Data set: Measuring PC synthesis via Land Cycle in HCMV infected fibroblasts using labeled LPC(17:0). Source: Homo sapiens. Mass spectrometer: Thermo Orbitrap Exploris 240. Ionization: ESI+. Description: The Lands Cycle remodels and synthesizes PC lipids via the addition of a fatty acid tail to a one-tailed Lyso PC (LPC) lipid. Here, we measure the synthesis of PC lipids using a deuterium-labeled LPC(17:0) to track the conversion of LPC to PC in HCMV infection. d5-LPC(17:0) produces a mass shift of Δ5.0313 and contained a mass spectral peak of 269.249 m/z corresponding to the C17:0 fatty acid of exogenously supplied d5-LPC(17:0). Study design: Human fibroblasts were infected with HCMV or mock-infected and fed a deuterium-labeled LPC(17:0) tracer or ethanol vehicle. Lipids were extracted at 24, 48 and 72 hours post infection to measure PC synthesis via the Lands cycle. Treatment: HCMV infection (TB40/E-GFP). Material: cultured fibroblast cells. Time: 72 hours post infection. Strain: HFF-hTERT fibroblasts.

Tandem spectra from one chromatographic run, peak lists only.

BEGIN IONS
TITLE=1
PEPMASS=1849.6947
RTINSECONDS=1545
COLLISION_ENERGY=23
181.230 80
206.029 100
266.385 96
570.123 87
END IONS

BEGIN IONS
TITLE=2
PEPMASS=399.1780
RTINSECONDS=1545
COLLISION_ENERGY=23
53.608 2
65.717 2
79.547 3
158.856 2
217.330 2
336.673 2
357.581 2
399.178 100
END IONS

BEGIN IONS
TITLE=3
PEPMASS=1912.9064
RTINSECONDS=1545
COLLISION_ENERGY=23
171.739 77
174.802 83
307.495 79
454.533 85
531.371 80
808.768 79
1077.398 87
1483.573 82
1631.641 100
END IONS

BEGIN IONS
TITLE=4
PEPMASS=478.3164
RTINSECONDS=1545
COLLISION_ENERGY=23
150.104 82
155.942 89
301.286 96
351.854 100
426.475 87
END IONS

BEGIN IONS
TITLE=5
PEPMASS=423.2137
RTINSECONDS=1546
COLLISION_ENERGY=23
70.040 5
119.917 6
129.966 7
145.845 6
423.214 100
END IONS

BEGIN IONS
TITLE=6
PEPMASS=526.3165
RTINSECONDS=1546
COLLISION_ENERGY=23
57.785 89
64.567 99
91.571 82
100.802 83
259.460 81
270.560 81
330.542 89
355.618 94
358.936 84
512.629 100
END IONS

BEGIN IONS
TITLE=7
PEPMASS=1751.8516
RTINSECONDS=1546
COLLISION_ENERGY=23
160.537 100
162.724 78
206.754 85
221.668 75
341.195 88
400.458 84
566.919 83
END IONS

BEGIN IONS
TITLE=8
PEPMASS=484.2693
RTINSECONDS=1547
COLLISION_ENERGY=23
235.270 26
401.156 27
417.329 25
484.276 100
END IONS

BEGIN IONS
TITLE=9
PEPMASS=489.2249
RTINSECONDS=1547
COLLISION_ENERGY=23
97.916 7
189.797 7
400.983 8
464.825 6
489.224 100
END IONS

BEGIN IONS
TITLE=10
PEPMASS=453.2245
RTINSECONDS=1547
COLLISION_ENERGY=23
102.861 46
198.040 39
212.838 47
332.088 42
453.223 100
END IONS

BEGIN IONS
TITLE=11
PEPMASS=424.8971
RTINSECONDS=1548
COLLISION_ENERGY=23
51.071 89
54.044 92
59.957 100
128.053 94
165.826 99
348.100 97
355.395 98
360.415 96
END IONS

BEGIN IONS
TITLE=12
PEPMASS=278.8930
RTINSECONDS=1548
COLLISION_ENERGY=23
70.999 79
78.870 71
79.907 72
88.978 81
116.100 85
233.106 100
257.053 73
END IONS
